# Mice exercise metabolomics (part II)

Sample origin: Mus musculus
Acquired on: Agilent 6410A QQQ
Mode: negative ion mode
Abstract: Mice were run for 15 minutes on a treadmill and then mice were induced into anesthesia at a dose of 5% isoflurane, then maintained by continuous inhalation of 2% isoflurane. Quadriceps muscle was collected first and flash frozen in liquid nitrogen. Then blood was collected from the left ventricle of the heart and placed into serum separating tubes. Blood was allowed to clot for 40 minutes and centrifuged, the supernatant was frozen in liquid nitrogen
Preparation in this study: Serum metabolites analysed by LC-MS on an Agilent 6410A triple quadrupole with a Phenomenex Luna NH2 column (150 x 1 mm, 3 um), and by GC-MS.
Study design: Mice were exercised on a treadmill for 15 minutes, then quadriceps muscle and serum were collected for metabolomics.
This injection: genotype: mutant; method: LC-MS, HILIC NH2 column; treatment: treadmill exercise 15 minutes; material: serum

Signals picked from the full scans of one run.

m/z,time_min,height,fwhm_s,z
157.037,4.30,5.3e3,35,-
239.129,4.32,5.9e3,19,-
319.228,4.42,4.7e3,19,1
172.990,4.45,4.4e3,13,-
166.038,4.60,1.1e4,59,-
690.316,4.67,5.4e3,42,-
130.064,4.70,2.1e5,58,-
112.052,4.72,6.4e3,60,1
88.041,4.75,1.7e5,59,1
199.171,4.75,5.8e3,23,1
283.114,4.77,1.6e4,64,-
131.066,4.77,1.3e4,60,-
261.132,4.78,5.4e3,51,-
472.178,4.82,1.1e4,53,-
299.091,4.83,4.9e3,43,-
291.168,4.95,1.1e4,31,-
116.072,5.02,1.7e4,43,-
188.021,5.05,6.6e3,89,-
329.152,5.15,4.1e3,21,1
293.176,5.18,1.9e4,20,1
179.057,5.18,1.2e4,51,-
146.083,5.20,9.9e3,42,-
114.057,5.23,1.1e4,35,-
203.083,5.25,1.3e4,22,1
196.075,5.25,6.9e3,36,-
239.078,5.27,4.6e3,42,1
164.072,5.30,3.5e4,27,-
171.140,5.42,6.6e3,29,-
242.081,5.50,7.8e3,39,1
292.073,5.50,7.5e3,40,1
1179.738,5.50,4.2e3,57,1
316.117,5.55,4.2e3,40,-
377.086,5.58,4.9e4,51,-
148.045,5.60,1.1e4,36,1
379.085,5.63,1.8e4,50,-
378.090,5.63,7.4e3,46,-
872.639,5.63,6.5e3,28,1
139.008,5.63,5.7e3,19,1
882.527,5.80,1.3e4,21,1
878.498,5.80,4.9e3,21,1
157.124,5.85,3.2e4,27,1
848.545,5.85,7.2e3,24,-
880.513,5.87,1.7e4,22,1
844.607,5.87,4.1e3,27,-
135.032,5.92,1.9e4,35,-
818.536,5.95,4.0e3,25,1
212.003,5.97,5.7e3,14,-
854.498,5.98,4.4e3,25,1
856.511,6.02,5.0e3,31,1
834.531,6.05,5.3e5,24,1
892.488,6.10,5.1e3,31,1
832.514,6.20,2.0e4,16,1
810.530,6.22,4.3e4,14,1
820.516,6.22,6.7e3,14,1
812.543,6.25,2.7e4,14,1
830.499,6.27,8.2e3,14,1
791.520,6.28,5.1e3,8,1
599.321,6.33,3.0e4,14,1
806.498,6.35,5.6e4,13,1
143.108,6.35,6.8e3,16,-
143.110,6.37,6.2e3,19,-
788.546,6.40,1.4e5,14,1
782.498,6.45,4.7e3,14,1
786.530,6.47,5.7e4,13,1
619.289,6.50,2.0e4,13,1
774.531,6.50,4.0e3,13,1
848.545,6.52,2.4e4,12,1
784.513,6.53,4.5e3,14,1
201.114,6.55,4.4e3,11,1
824.544,6.60,5.7e3,13,1
329.192,6.62,1.6e4,10,1
760.514,6.62,1.2e4,13,1
173.094,6.63,4.4e3,49,-
243.046,6.67,8.7e3,12,1
145.088,6.83,7.0e3,9,-
175.044,6.85,1.6e4,315,-
182.014,7.12,5.7e4,9,1
321.095,7.12,8.0e3,9,1
149.988,7.13,5.6e3,9,-
268.077,7.15,4.1e3,48,-
173.095,7.20,5.1e3,26,-
267.074,7.23,3.0e4,49,-
303.051,7.23,5.9e3,50,-
115.077,7.27,6.4e3,11,-
242.176,7.50,2.8e4,13,1
483.117,7.52,4.2e3,39,1
180.066,7.58,5.1e4,25,1
539.139,7.63,1.4e4,79,1
247.041,7.68,1.8e4,53,1
261.058,7.70,4.5e3,55,-
181.968,7.78,5.1e3,12,-
181.966,7.80,4.3e3,10,-
286.978,7.87,6.1e3,16,1
271.004,7.88,2.4e4,19,1
521.033,7.93,1.3e4,19,1
628.176,7.95,1.5e4,54,1
646.048,7.95,4.7e3,18,1
771.062,7.98,9.7e3,20,-
771.478,8.05,8.4e3,22,2
1021.091,8.07,5.9e3,49,-
117.056,8.08,1.0e4,10,1
1146.107,8.08,4.4e3,47,-
772.483,8.13,7.5e3,22,1
773.005,8.17,4.6e3,8,1
1128.121,8.22,7.5e3,28,-
374.036,8.25,2.0e4,36,1
1062.116,8.25,1.2e4,26,2
753.075,8.25,7.4e3,32,-
1003.108,8.25,6.8e3,29,1
1189.629,8.25,5.8e3,25,-
503.046,8.25,4.1e3,35,1
499.051,8.27,2.1e5,36,-
999.110,8.27,7.8e4,29,1
877.094,8.27,1.5e4,32,1
249.022,8.28,2.5e5,32,1
1124.125,8.28,7.7e4,27,1
501.048,8.28,4.1e4,36,-
79.958,8.28,1.7e4,30,1
936.601,8.28,7.5e3,25,1
760.484,8.28,6.1e3,19,2
124.007,8.30,2.8e6,30,1
874.096,8.30,1.8e5,31,1
749.080,8.30,1.5e5,34,1
1186.630,8.30,2.1e4,26,-
1124.623,8.30,1.5e4,25,1
624.065,8.32,8.7e4,35,1
500.052,8.32,2.9e4,36,-
1061.616,8.32,2.0e4,25,-
1187.131,8.32,1.4e4,26,2
1001.108,8.33,3.4e4,30,1
937.103,8.33,4.0e3,24,1
747.478,8.35,2.4e4,24,2
502.050,8.35,6.0e3,35,-
761.491,8.38,5.1e3,33,2
127.007,8.38,4.1e3,34,-
734.470,8.43,5.5e3,24,2
748.484,8.47,2.3e4,31,1
166.017,8.55,1.4e4,10,-
896.077,8.55,9.0e3,29,-
735.477,8.57,7.0e3,29,2
118.051,8.60,7.7e3,21,-
131.082,8.62,1.1e4,17,1
207.068,8.62,7.1e3,16,1
152.002,8.65,1.2e4,11,1
174.088,8.65,1.1e4,17,-
966.001,8.65,5.9e3,371,-
196.028,8.68,1.9e4,10,-
749.995,8.68,5.1e3,28,-
178.017,8.70,4.8e3,8,-
980.017,8.72,5.9e4,372,1
736.485,8.72,7.6e3,34,2
271.003,8.73,2.5e4,18,-
286.978,8.73,5.7e3,33,-
175.049,8.82,9.9e3,4,-
723.479,8.83,2.1e4,28,2
128.043,8.83,5.0e3,6,-
737.493,8.85,7.3e3,40,-
125.001,8.88,1.8e4,10,-
127.052,8.90,1.7e4,13,-
145.063,8.92,1.9e5,13,-
128.038,8.93,5.5e3,12,-
207.070,8.95,7.8e3,60,-
255.234,8.95,6.3e3,66,-
737.996,8.95,5.6e3,32,-
710.471,8.95,4.9e3,26,2
724.485,8.97,2.2e4,31,2
981.019,8.97,1.0e4,64,-
181.967,8.98,4.8e3,30,-
203.021,9.02,4.4e3,22,-
261.135,9.03,1.7e4,19,1
711.477,9.08,5.7e3,30,2
738.499,9.08,4.1e3,34,-
725.492,9.12,1.2e4,41,2
175.044,9.17,1.2e4,61,-
726.498,9.20,4.1e3,33,1
248.973,9.23,5.7e3,65,-
524.299,9.47,4.8e3,11,1
980.016,9.50,4.7e4,63,-
966.001,9.50,5.1e3,62,-
247.041,9.52,2.3e4,30,-
249.039,9.52,9.2e3,9,1
249.038,9.53,9.4e3,33,1
568.268,9.53,8.4e3,10,1
207.071,9.53,6.2e3,7,-
261.057,9.55,7.0e3,26,-
208.935,9.63,4.6e3,14,-
283.085,9.65,7.6e3,12,-
154.063,9.67,5.1e4,20,1
247.117,9.70,7.4e3,16,1
131.047,9.72,2.3e4,14,1
202.054,9.72,6.3e3,10,-
270.976,9.77,7.2e3,15,-
298.990,9.77,6.8e3,13,1
288.986,9.78,5.3e3,12,1
148.990,9.78,4.4e3,24,-
221.012,9.80,3.4e4,15,1
115.021,9.87,2.1e4,15,1
955.972,9.88,1.9e4,370,-
214.048,9.88,5.2e3,12,-
114.024,9.90,6.1e3,26,-
187.042,9.93,5.1e5,15,1
186.046,9.93,1.1e5,15,-
146.983,9.97,4.2e3,19,-
188.046,10.00,3.2e4,9,-
956.975,10.00,4.4e3,152,-
293.034,10.02,2.5e4,14,-
89.025,10.02,5.3e3,20,-
201.038,10.03,2.0e4,13,-
115.022,10.03,2.0e4,9,-
313.048,10.03,4.4e3,23,-
1010.027,10.07,1.9e4,18,1
351.129,10.08,9.9e3,12,1
517.193,10.10,9.6e3,15,1
479.237,10.12,1.1e5,13,1
168.078,10.12,2.1e4,19,-
166.099,10.12,1.1e4,18,1
779.297,10.12,4.4e3,15,1
239.116,10.13,7.3e5,18,1
501.219,10.13,1.1e5,15,1
195.125,10.13,1.3e4,15,1
1025.428,10.13,6.1e3,13,1
763.323,10.15,2.3e4,14,1
321.118,10.18,4.3e3,23,1
297.074,10.20,4.7e4,31,-
559.177,10.20,1.3e4,21,1
821.282,10.22,4.1e3,19,1
299.071,10.23,1.6e4,29,1
298.077,10.25,6.1e3,30,-
261.097,10.25,5.3e3,20,1
355.032,10.28,8.8e3,24,1
248.973,10.33,5.0e3,208,-
218.104,10.37,8.1e4,11,1
254.081,10.38,6.8e3,10,-
128.036,10.50,1.3e4,10,-
247.042,10.62,7.3e3,40,-
141.018,10.77,1.9e4,94,-
146.047,10.77,4.8e3,12,-
59.015,10.88,6.0e3,83,-
173.105,11.03,4.7e3,51,-
341.017,11.08,1.0e4,19,-
283.059,11.10,4.7e4,17,1
154.063,11.10,1.1e4,17,-
531.147,11.10,1.1e4,12,1
451.206,11.10,1.0e4,13,1
181.110,11.10,1.0e4,16,-
589.105,11.10,5.2e3,13,-
225.100,11.12,3.8e5,16,1
473.188,11.12,3.4e4,11,1
247.080,11.12,1.6e4,18,1
307.103,11.12,7.2e3,14,-
305.040,11.12,6.3e3,16,-
721.277,11.12,5.1e3,9,1
343.014,11.13,7.8e3,20,1
255.233,11.38,5.2e3,14,-
135.030,11.58,9.9e3,21,1
203.105,11.77,7.8e3,10,1
245.044,11.85,6.5e3,12,-
286.061,12.07,5.4e3,15,-
255.234,12.08,5.2e3,81,-
151.027,12.20,4.8e4,15,1
673.482,12.20,4.9e3,15,1
669.457,12.27,5.3e3,10,1
145.099,12.38,4.7e3,31,-
290.089,12.42,5.2e3,9,1
207.071,12.48,4.3e3,148,1
247.042,12.53,1.4e4,110,-
324.095,12.63,4.7e3,9,-
249.038,12.73,5.5e3,118,-
197.809,12.90,4.4e3,198,-
232.926,12.98,7.7e3,85,-
208.936,13.03,8.7e3,96,-
286.913,13.03,5.7e3,68,-
172.959,13.08,4.9e3,114,-
210.933,13.08,4.4e3,69,-
189.990,13.20,4.0e3,9,-
132.032,13.22,7.9e4,8,1
287.051,13.22,4.1e3,7,-
167.022,13.28,2.1e4,9,-
255.234,13.28,5.0e3,141,-
146.048,13.37,2.4e5,9,1
128.037,13.37,2.5e4,9,1
168.029,13.37,9.3e3,10,1
204.006,13.37,8.4e3,10,1
315.082,13.37,7.5e3,9,-
331.058,13.37,7.2e3,6,-
184.003,13.37,6.1e3,10,-
540.055,13.57,9.7e3,9,1
662.101,13.57,4.2e3,9,1
248.974,14.03,4.2e3,85,-
621.335,14.12,6.3e3,10,1
59.016,14.43,4.0e3,61,-
140.013,14.72,4.5e3,12,-
236.863,14.75,6.4e3,47,-
207.072,14.85,4.1e3,11,-
154.920,14.93,5.1e3,10,-
980.016,15.00,5.5e4,294,-
805.986,15.00,4.4e3,369,-
247.054,15.07,6.8e3,5,1
236.874,15.08,5.3e3,5,-
207.081,15.08,4.0e3,5,-
255.246,15.12,4.1e3,5,-
381.992,15.20,4.4e3,13,-
154.918,15.22,4.0e3,44,-
344.034,15.23,4.6e4,13,1
417.967,15.23,9.2e3,14,1
306.079,15.25,2.1e5,13,1
272.091,15.25,8.8e3,10,-
328.061,15.25,6.6e3,11,-
651.116,15.25,4.1e3,10,1
248.975,15.43,5.2e3,50,-
431.232,15.48,1.3e4,6,1
417.214,15.50,8.6e3,9,-
403.200,15.52,4.7e3,9,1
247.043,15.68,9.2e3,47,-
249.038,15.77,4.3e3,53,-
399.101,15.85,4.2e3,7,-
188.058,15.90,5.1e3,8,-
172.959,15.90,4.8e3,50,-
174.043,15.95,3.5e4,6,-
130.053,15.95,4.8e3,7,-
129.026,16.03,7.3e3,4,-
613.146,16.07,5.0e3,8,1
600.119,16.08,1.1e4,9,1
135.039,16.10,7.2e3,12,-
207.079,16.12,4.1e3,15,-
133.025,16.13,1.5e5,9,1
137.038,16.13,3.9e4,9,-
115.014,16.13,3.2e4,9,1
119.029,16.15,1.1e4,8,-
71.023,16.15,6.0e3,9,-
275.033,16.15,4.5e3,6,-
255.244,16.17,4.1e3,14,1
606.079,16.25,8.9e3,8,1
96.977,16.27,7.4e3,6,-
229.019,16.28,4.4e4,8,-
357.095,16.28,1.0e4,17,1
302.950,16.28,5.8e3,8,1
247.049,16.30,6.5e3,8,-
306.081,16.30,5.0e3,21,1
265.047,16.33,1.6e4,9,-
784.151,16.35,5.1e3,9,1
565.050,16.38,5.4e3,8,1
425.084,16.38,4.3e3,9,1
171.071,16.40,1.1e4,7,1
172.961,16.40,5.4e3,8,-
134.920,16.43,7.6e3,6,-
208.938,16.43,4.5e3,24,1
322.048,16.48,2.1e4,6,-
249.040,16.48,4.0e3,26,-
172.962,16.52,5.8e3,22,-
232.929,16.57,4.7e3,29,-
323.031,16.62,6.2e4,7,1
247.045,16.62,8.7e3,27,1
360.987,16.62,5.3e3,7,-
396.964,16.62,4.6e3,8,-
346.058,16.67,4.8e4,7,1
361.076,16.67,4.1e4,7,-
360.076,16.67,5.0e3,7,-
419.990,16.67,4.5e3,7,-
384.014,16.68,4.2e3,8,-
1190.683,16.73,6.0e3,8,-
992.232,16.73,6.0e3,6,-
1186.878,16.75,1.1e4,5,-
1187.078,16.77,9.0e3,7,-
1187.179,16.78,8.1e3,18,-
207.072,16.80,5.3e3,54,-
1183.080,16.82,3.5e4,12,-
988.893,16.82,1.3e4,12,-
1187.280,16.82,6.7e3,13,-
1075.713,16.83,2.8e4,14,-
1183.376,16.83,2.3e4,14,-
987.522,16.83,5.5e3,14,-
1183.888,16.83,4.2e3,17,-
255.236,16.90,4.0e3,12,-
1192.865,16.92,7.5e3,7,-
170.904,17.00,4.2e3,53,-
78.961,17.15,6.5e3,51,-
216.930,17.28,9.5e3,45,-
352.861,17.32,4.5e3,45,-
96.971,17.33,1.4e4,39,-
314.897,17.35,8.0e3,38,-
134.927,17.35,5.0e3,51,-
602.744,17.35,4.9e3,37,-
232.904,17.37,3.8e4,43,-
466.812,17.37,1.3e4,35,-
236.904,17.37,1.1e4,35,-
700.720,17.37,4.3e3,33,-
194.947,17.38,4.3e4,36,-
564.789,17.40,1.0e4,33,-
450.838,17.40,4.7e3,40,-
504.768,17.40,4.0e3,40,-
330.880,17.42,3.1e4,36,-
428.856,17.42,1.3e4,35,-
214.893,17.42,7.9e3,38,-
174.948,17.43,2.0e4,51,-
368.836,17.43,9.6e3,42,-
232.906,17.45,3.6e4,15,-
234.913,17.45,6.8e3,16,-
198.921,17.45,4.0e3,15,-
176.937,17.47,3.8e4,37,-
